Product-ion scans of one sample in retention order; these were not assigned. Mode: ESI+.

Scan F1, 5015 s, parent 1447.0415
871.808 | 100; 854.691 | 91; 872.811 | 88; 853.777 | 75; 1428.995 | 29; 1430.076 | 24; 575.711 | 21; 900.887 | 18; 843.812 | 12; 1388.896 | 12; 1192.326 | 11; 1388.020 | 11; 1413.459 | 11; 1347.716 | 10

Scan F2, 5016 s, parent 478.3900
419.853 | 100; 360.839 | 44; 322.915 | 37; 418.856 | 23; 304.904 | 15; 263.901 | 12; 359.843 | 9; 281.911 | 7; 102.128 | 4; 167.994 | 4; 437.860 | 3; 109.101 | 2

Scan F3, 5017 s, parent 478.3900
461.557 | 100; 418.515 | 54; 393.273 | 53; 459.479 | 44; 420.401 | 41; 394.203 | 35; 419.260 | 35; 421.408 | 31; 470.479 | 27; 415.408 | 24; 436.526 | 21; 433.472 | 19; 417.210 | 17; 390.436 | 15

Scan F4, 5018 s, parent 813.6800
184.127 | 100; 795.910 | 49; 728.663 | 31; 606.844 | 20; 208.002 | 19; 755.963 | 16; 628.853 | 13; 715.740 | 13; 754.903 | 13; 753.932 | 11; 726.873 | 11; 796.977 | 8; 726.043 | 7; 659.786 | 5

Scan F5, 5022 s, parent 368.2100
310.194 | 100; 308.305 | 78; 283.157 | 35; 327.352 | 30; 290.324 | 29; 296.322 | 27; 333.282 | 25; 213.245 | 23; 151.137 | 23; 216.094 | 20; 286.825 | 19; 309.381 | 18; 156.159 | 18; 124.089 | 17

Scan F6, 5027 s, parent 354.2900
103.113 | 100; 175.137 | 72; 337.321 | 47; 118.116 | 33; 336.388 | 12; 295.250 | 2; 175.901 | 2

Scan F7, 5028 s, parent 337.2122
320.362 | 100; 277.289 | 91; 291.237 | 51; 253.180 | 34; 179.164 | 30; 295.302 | 20; 253.932 | 18; 173.100 | 17; 124.975 | 16; 207.224 | 15; 186.048 | 14; 165.025 | 13; 231.070 | 12; 234.047 | 11

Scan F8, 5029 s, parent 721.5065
703.738 | 100; 704.720 | 82; 184.134 | 58; 595.657 | 52; 661.980 | 51; 637.303 | 50; 636.378 | 41; 597.720 | 37; 663.652 | 35; 580.720 | 34; 661.237 | 30; 685.834 | 26; 658.787 | 24; 677.471 | 22

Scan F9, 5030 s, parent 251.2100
154.176 | 100; 233.226 | 53; 234.219 | 29; 194.194 | 26; 191.225 | 19; 124.153 | 14; 139.150 | 11; 251.207 | 10; 209.243 | 8; 223.155 | 7; 117.102 | 5; 175.177 | 5; 152.166 | 5; 208.250 | 4

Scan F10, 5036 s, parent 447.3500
289.235 | 100; 141.118 | 56; 431.314 | 46; 307.380 | 29; 429.453 | 25; 430.328 | 19; 288.059 | 7; 389.467 | 7; 387.382 | 5; 362.233 | 4; 405.489 | 4; 142.020 | 4; 363.163 | 3; 390.482 | 3

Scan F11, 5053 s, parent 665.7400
665.736 | 100; 352.393 | 80; 353.397 | 24; 646.721 | 23; 647.726 | 15; 356.388 | 10; 338.378 | 4; 357.392 | 3

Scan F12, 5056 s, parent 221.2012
203.228 | 100; 136.139 | 49; 139.157 | 48; 165.202 | 47; 180.209 | 19; 150.176 | 13; 162.162 | 13; 165.802 | 10; 205.168 | 9; 109.030 | 9; 139.868 | 5; 153.995 | 4; 202.256 | 4; 217.005 | 4

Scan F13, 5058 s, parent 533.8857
516.589 | 100; 475.380 | 52; 449.255 | 29; 474.336 | 21; 517.593 | 20; 473.481 | 19; 476.677 | 17; 491.314 | 15; 492.384 | 14; 451.418 | 13; 497.590 | 12; 498.686 | 11; 526.087 | 10; 448.431 | 9

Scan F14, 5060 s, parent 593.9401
533.888 | 100; 576.694 | 95; 575.627 | 61; 585.076 | 57; 577.494 | 39; 585.808 | 36; 534.583 | 28; 536.418 | 26; 509.172 | 19; 558.003 | 15; 548.525 | 13; 552.433 | 11; 550.216 | 10; 477.204 | 10

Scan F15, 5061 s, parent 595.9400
419.852 | 100; 478.869 | 62; 213.052 | 54; 409.106 | 54; 228.741 | 39; 208.062 | 39; 108.045 | 38; 121.028 | 36; 540.961 | 35; 559.725 | 31; 340.860 | 30; 440.520 | 30; 132.083 | 29

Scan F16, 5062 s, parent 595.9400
536.080 | 100; 578.669 | 94; 577.659 | 78; 537.365 | 35; 579.664 | 34; 538.254 | 31; 511.283 | 30; 479.127 | 23; 419.972 | 12; 560.518 | 10; 533.724 | 8; 477.495 | 8; 386.328 | 8; 450.736 | 7

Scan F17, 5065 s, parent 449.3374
431.474 | 100; 389.234 | 35; 391.453 | 23; 432.367 | 23; 433.223 | 15; 365.319 | 14; 390.099 | 10; 413.404 | 10; 364.240 | 9; 335.376 | 9; 393.317 | 8; 377.426 | 8; 430.189 | 6; 290.345 | 6

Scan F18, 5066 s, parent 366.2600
154.121 | 100; 284.296 | 91; 268.301 | 81; 348.213 | 68; 109.100 | 66; 95.085 | 53; 123.117 | 42; 123.081 | 33; 121.101 | 33; 95.868 | 28; 330.842 | 28

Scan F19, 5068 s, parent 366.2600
348.397 | 100; 306.306 | 38; 154.195 | 24; 282.162 | 19; 307.340 | 17; 324.284 | 13; 308.307 | 12; 281.281 | 12; 198.218 | 8; 240.239 | 7; 358.402 | 6; 269.269 | 6; 304.936 | 6; 334.168 | 6

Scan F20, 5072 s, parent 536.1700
476.870 | 100; 299.062 | 67; 417.857 | 45; 281.051 | 34; 415.036 | 34; 149.045 | 27; 320.919 | 16; 451.863 | 13; 359.028 | 10; 358.844 | 10; 167.055 | 10; 344.976 | 9; 434.860 | 9; 322.914 | 8

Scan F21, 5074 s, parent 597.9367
537.835 | 100; 580.720 | 68; 579.828 | 63; 581.649 | 49; 538.581 | 37; 513.142 | 35; 554.489 | 31; 539.662 | 26; 553.483 | 17; 540.466 | 16; 480.376 | 15; 482.776 | 10; 589.717 | 10; 562.682 | 10

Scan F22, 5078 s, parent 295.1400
238.302 | 100; 277.317 | 88; 235.248 | 15; 239.113 | 9; 253.308 | 9; 237.233 | 8; 198.248 | 4; 233.265 | 4; 139.118 | 3; 197.215 | 3; 279.100 | 2; 138.140 | 2; 189.204 | 2; 166.153 | 2

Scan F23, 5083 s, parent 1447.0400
872.786 | 100; 853.698 | 69; 871.730 | 54; 1429.743 | 30; 854.720 | 26; 1437.810 | 18; 844.953 | 17; 900.938 | 14; 1388.829 | 11; 576.004 | 11; 826.687 | 9; 843.756 | 9; 1026.402 | 8; 655.013 | 8

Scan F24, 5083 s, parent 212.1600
126.135 | 100; 152.192 | 98; 170.186 | 32; 176.081 | 12; 127.110 | 7; 136.944 | 6; 181.038 | 5; 166.137 | 4; 56.061 | 3

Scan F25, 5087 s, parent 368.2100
323.389 | 100; 286.128 | 61; 324.360 | 59; 200.178 | 59; 175.101 | 53; 182.231 | 40; 325.350 | 40; 280.724 | 40; 295.184 | 37; 307.292 | 37; 334.405 | 32; 312.684 | 31; 234.143 | 31; 261.310 | 30

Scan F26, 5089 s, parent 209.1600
191.145 | 100; 149.127 | 53; 167.121 | 22; 152.110 | 19; 192.182 | 11; 153.057 | 9; 151.103 | 7; 112.152 | 3; 173.202 | 3

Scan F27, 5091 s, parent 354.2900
103.123 | 100; 175.201 | 64; 337.414 | 40; 294.300 | 3

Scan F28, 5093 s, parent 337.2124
319.355 | 100; 277.260 | 25; 179.162 | 21; 280.351 | 19; 295.355 | 14; 279.289 | 9; 291.286 | 6; 177.005 | 6; 209.080 | 5; 183.175 | 5; 278.134 | 5; 309.382 | 4; 245.255 | 4; 294.263 | 4

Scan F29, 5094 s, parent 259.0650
162.177 | 100; 201.230 | 25; 163.176 | 18; 186.092 | 14; 227.276 | 13; 159.852 | 8; 140.128 | 8; 124.023 | 7; 206.184 | 6; 111.107 | 5; 174.224 | 5; 164.106 | 4; 230.057 | 4; 132.082 | 4

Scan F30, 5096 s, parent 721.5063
703.690 | 100; 661.486 | 52; 184.114 | 50; 636.228 | 49; 597.620 | 45; 704.653 | 44; 595.551 | 39; 702.827 | 27; 663.325 | 25; 678.655 | 24; 580.752 | 23; 662.310 | 22; 698.981 | 20; 677.378 | 18

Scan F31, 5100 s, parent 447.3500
289.162 | 100; 141.187 | 52; 431.241 | 46; 307.279 | 27; 429.492 | 25; 387.337 | 12; 235.280 | 8; 389.383 | 8; 411.471 | 5; 149.096 | 4; 363.253 | 3; 412.253 | 3; 362.131 | 3; 403.366 | 3

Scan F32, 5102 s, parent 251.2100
154.176 | 100; 233.244 | 44; 194.220 | 29; 179.203 | 20; 191.153 | 15; 124.097 | 13; 180.212 | 8; 195.124 | 7; 223.277 | 4; 178.129 | 4; 208.229 | 4; 215.268 | 3

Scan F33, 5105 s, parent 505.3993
487.578 | 100; 447.166 | 35; 497.107 | 26; 445.497 | 26; 488.432 | 26; 463.277 | 21; 417.488 | 13; 461.531 | 12; 343.295 | 10; 489.159 | 10; 462.274 | 9; 389.310 | 9; 448.176 | 9; 421.188 | 8

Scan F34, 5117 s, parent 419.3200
360.839 | 100; 149.023 | 25; 359.845 | 3; 378.851 | 3; 335.830 | 3

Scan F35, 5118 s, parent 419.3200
275.181 | 100; 127.054 | 52; 401.482 | 39; 293.331 | 39; 149.062 | 15; 359.318 | 14; 402.449 | 14; 361.265 | 12; 363.350 | 6; 376.689 | 5; 335.178 | 4; 373.333 | 3; 294.272 | 3; 334.184 | 3

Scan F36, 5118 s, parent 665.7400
665.737 | 100; 352.394 | 89; 353.397 | 26; 646.722 | 24; 647.726 | 18; 356.389 | 11; 419.853 | 5; 338.378 | 4; 357.392 | 3; 288.910 | 2

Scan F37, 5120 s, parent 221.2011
138.179 | 100; 203.189 | 83; 124.127 | 47; 125.077 | 10; 123.135 | 8; 177.230 | 6; 147.178 | 5; 185.097 | 4; 157.907 | 4; 180.139 | 4; 140.022 | 3; 150.078 | 3; 166.864 | 3; 194.800 | 3

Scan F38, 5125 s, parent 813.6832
184.099 | 100; 795.894 | 71; 728.663 | 30; 208.095 | 22; 726.764 | 20; 753.740 | 20; 754.744 | 19; 606.820 | 16; 755.806 | 13; 796.788 | 12; 628.762 | 10; 770.208 | 9; 184.931 | 6; 715.965 | 6

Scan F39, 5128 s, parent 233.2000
215.262 | 100; 173.036 | 73; 216.239 | 49; 176.202 | 48; 177.214 | 35; 191.135 | 22; 175.118 | 22; 205.231 | 17; 173.855 | 16; 197.190 | 12; 187.239 | 10; 218.271 | 9; 169.166 | 9; 149.052 | 9

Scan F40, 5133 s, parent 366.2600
309.255 | 100; 306.328 | 94; 308.374 | 81; 330.693 | 52; 154.162 | 38; 284.759 | 28; 322.331 | 26; 221.205 | 20; 269.239 | 18; 113.897 | 17; 339.069 | 15; 254.751 | 12; 323.143 | 11; 265.052 | 10

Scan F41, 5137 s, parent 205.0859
149.141 | 100; 163.091 | 26; 164.038 | 20; 195.158 | 8; 149.994 | 6; 145.186 | 6; 175.181 | 5; 123.097 | 3; 166.899 | 2

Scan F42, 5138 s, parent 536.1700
476.870 | 100; 299.062 | 54; 417.857 | 45; 415.036 | 29; 281.051 | 28; 149.045 | 21; 320.919 | 15; 451.862 | 13; 434.860 | 9; 358.843 | 9; 359.028 | 9; 302.908 | 8; 167.055 | 8; 322.915 | 8

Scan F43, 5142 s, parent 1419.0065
871.687 | 100; 872.731 | 92; 1376.419 | 71; 1246.899 | 53; 1401.907 | 52; 1215.174 | 47; 1332.000 | 44; 1281.084 | 44; 1323.175 | 39; 844.927 | 37; 1344.338 | 37; 1367.918 | 37; 445.205 | 36; 848.087 | 36

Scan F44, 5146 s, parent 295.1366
239.033 | 100; 209.232 | 68; 249.316 | 65; 221.275 | 60; 279.305 | 50; 123.139 | 41; 252.715 | 39; 198.239 | 30; 179.174 | 29; 177.146 | 28; 111.146 | 28; 163.157 | 26; 236.141 | 23; 207.151 | 14

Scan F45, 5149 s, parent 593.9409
534.297 | 100; 576.910 | 99; 575.875 | 71; 585.447 | 51; 535.536 | 30; 509.390 | 29; 420.016 | 19; 536.378 | 14; 551.725 | 11; 489.913 | 10; 532.913 | 9; 550.505 | 9; 447.322 | 8; 530.209 | 8

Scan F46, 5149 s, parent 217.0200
217.018 | 100; 155.070 | 6; 158.947 | 5; 173.081 | 4; 157.934 | 3; 158.013 | 3; 189.091 | 2; 175.985 | 2; 125.060 | 2; 111.044 | 2; 174.149 | 1; 143.070 | 1; 161.060 | 1; 114.092 | 1

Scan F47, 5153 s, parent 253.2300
181.233 | 100; 235.289 | 82; 196.201 | 62; 180.227 | 53; 138.171 | 33; 154.172 | 22; 139.175 | 20; 153.144 | 17; 178.179 | 14; 195.186 | 11; 141.173 | 10; 211.079 | 9; 193.199 | 8; 182.069 | 5

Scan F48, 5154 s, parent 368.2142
132.164 | 100; 350.415 | 15; 351.424 | 9; 309.678 | 4; 132.841 | 3; 293.710 | 2

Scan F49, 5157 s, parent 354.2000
103.109 | 100; 175.113 | 63; 118.143 | 42; 337.388 | 41

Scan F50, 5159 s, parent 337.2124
319.395 | 100; 277.283 | 24; 279.198 | 19; 320.388 | 17; 295.366 | 9; 179.088 | 9; 280.332 | 8; 291.729 | 5; 153.078 | 5; 300.966 | 5; 210.028 | 5; 239.252 | 5; 278.346 | 4; 264.254 | 4

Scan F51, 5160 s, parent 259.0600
162.194 | 100; 241.181 | 93; 185.199 | 79; 229.220 | 63; 200.141 | 50; 242.289 | 35; 217.240 | 32; 231.246 | 31; 203.221 | 23; 215.137 | 13; 201.170 | 11; 218.202 | 10; 159.149 | 9; 163.042 | 9

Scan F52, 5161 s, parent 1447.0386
872.767 | 100; 871.582 | 81; 853.795 | 61; 854.721 | 52; 1362.147 | 40; 1429.636 | 32; 1428.623 | 25; 1430.962 | 25; 576.682 | 18; 843.682 | 17; 899.664 | 17; 845.785 | 16; 1388.000 | 14; 575.821 | 14

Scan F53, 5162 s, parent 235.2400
138.183 | 100; 193.230 | 65; 175.156 | 38; 218.192 | 24; 165.152 | 18; 179.172 | 11; 157.116 | 5; 119.107 | 5; 219.171 | 4; 166.169 | 4; 148.971 | 4; 132.996 | 3; 139.054 | 3; 151.175 | 2

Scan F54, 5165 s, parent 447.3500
289.177 | 100; 141.086 | 59; 431.305 | 34; 307.284 | 32; 429.464 | 19; 85.097 | 10; 387.365 | 8; 235.205 | 7; 389.345 | 7; 149.106 | 5; 428.797 | 5; 329.306 | 4; 363.164 | 3; 405.381 | 3

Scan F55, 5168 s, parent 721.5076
703.800 | 100; 704.906 | 51; 597.754 | 43; 595.486 | 37; 636.358 | 37; 661.680 | 36; 702.956 | 34; 637.339 | 33; 184.134 | 32; 664.219 | 28; 685.873 | 23; 185.071 | 18; 603.633 | 18; 663.617 | 17

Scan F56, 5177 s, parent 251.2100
154.200 | 100; 155.080 | 5; 98.099 | 4; 123.160 | 3

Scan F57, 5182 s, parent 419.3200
360.839 | 100; 149.023 | 24; 359.841 | 5; 378.849 | 4; 335.832 | 3; 263.902 | 2

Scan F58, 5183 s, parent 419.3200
275.191 | 100; 293.289 | 34; 401.474 | 28; 359.282 | 20; 402.471 | 15; 149.095 | 11; 360.721 | 11; 361.411 | 6; 334.156 | 5; 383.317 | 5; 377.445 | 4; 375.347 | 3; 135.136 | 3; 362.149 | 3

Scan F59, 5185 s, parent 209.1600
191.117 | 100; 149.026 | 62; 167.096 | 44; 152.183 | 16; 149.926 | 8; 163.016 | 5; 135.177 | 4; 124.120 | 3; 153.186 | 3

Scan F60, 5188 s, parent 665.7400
665.736 | 100; 352.393 | 15; 646.721 | 8; 353.397 | 5; 647.726 | 5; 356.388 | 2

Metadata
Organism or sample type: Homo sapiens
Acquired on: LTQ Orbitrap Velos
Method: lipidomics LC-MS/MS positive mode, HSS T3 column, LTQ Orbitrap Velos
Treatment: mock infection
Material: primary human airway epithelial cells
Time: 0 h
Dataset: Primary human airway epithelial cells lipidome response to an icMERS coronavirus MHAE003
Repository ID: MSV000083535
